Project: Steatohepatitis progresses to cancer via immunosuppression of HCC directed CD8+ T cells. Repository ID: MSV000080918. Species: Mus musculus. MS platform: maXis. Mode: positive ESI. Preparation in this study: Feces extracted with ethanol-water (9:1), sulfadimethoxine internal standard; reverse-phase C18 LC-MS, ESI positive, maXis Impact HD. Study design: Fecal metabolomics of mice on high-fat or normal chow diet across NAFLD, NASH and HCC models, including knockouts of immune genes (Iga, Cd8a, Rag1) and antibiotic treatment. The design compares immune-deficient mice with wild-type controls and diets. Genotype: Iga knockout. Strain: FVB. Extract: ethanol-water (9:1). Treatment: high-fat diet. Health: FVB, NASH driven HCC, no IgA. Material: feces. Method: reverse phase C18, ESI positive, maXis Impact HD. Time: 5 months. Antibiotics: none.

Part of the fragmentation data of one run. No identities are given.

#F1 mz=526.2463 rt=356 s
+++ [above 25% of base peak]: 526.2482 197.0800
++ [5-25%]: 524.3493 401.2355 316.1624 276.1249 263.1255 237.1091 231.0992 198.0814

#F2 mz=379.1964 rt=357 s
+++ [above 25% of base peak]: 379.1967 361.1812
++ [5-25%]: 314.3484 313.1811 287.0858 257.1469 207.1377 165.1290 145.0307 125.1343

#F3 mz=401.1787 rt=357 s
+++ [above 25% of base peak]: 401.1765 277.2125
++ [5-25%]: 399.2089 383.3206 381.3204 358.2856 187.1428 175.1490 145.0980 125.0636

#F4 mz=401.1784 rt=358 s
+++ [above 25% of base peak]: 401.1791
++ [5-25%]: 385.3079 384.2598 278.2183 277.2123 219.1726 161.1312 159.1167 121.0997 93.0683

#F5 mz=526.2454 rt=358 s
+++ [above 25% of base peak]: 526.2504 197.0799
++ [5-25%]: 523.3329 401.2301 276.1282 263.1220 211.0966 198.0829 133.0602 119.0845

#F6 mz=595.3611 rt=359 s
+++ [above 25% of base peak]: 305.1849 303.1688 180.1006
++ [5-25%]: 593.3276 559.3528 541.3411 304.1735 205.0937 188.0692 181.1018

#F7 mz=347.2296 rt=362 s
+++ [above 25% of base peak]: 331.2014 330.2085 287.2179 286.2101 223.0877 160.0758 123.0558
++ [5-25%]: 317.1673 299.1797 173.1181

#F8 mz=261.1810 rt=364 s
+++ [above 25% of base peak]: 261.1800
++ [5-25%]: 259.1205 250.0775 205.0197 203.1442 191.0314 170.0745 148.0857 130.9996 83.0607

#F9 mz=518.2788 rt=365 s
+++ [above 25% of base peak]: 495.2614 467.2683 449.2552 431.2467 413.2360
++ [5-25%]: 496.2669 450.2557 414.2358 395.2251 353.2453

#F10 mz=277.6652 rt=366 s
+++ [above 25% of base peak]: 237.1402 225.1317
++ [5-25%]: 266.1541 248.1436 234.1340 225.0809 216.1305 207.1243 181.0960 109.1011

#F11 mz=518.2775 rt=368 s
+++ [above 25% of base peak]: 495.2636 467.2664 449.2603 431.2478 414.2370 413.2369
++ [5-25%]: 515.3705 496.2632 432.2518 395.2243

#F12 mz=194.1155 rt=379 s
+++ [above 25% of base peak]: 177.0230 171.9663 168.0754 167.0729 148.0808 135.0408
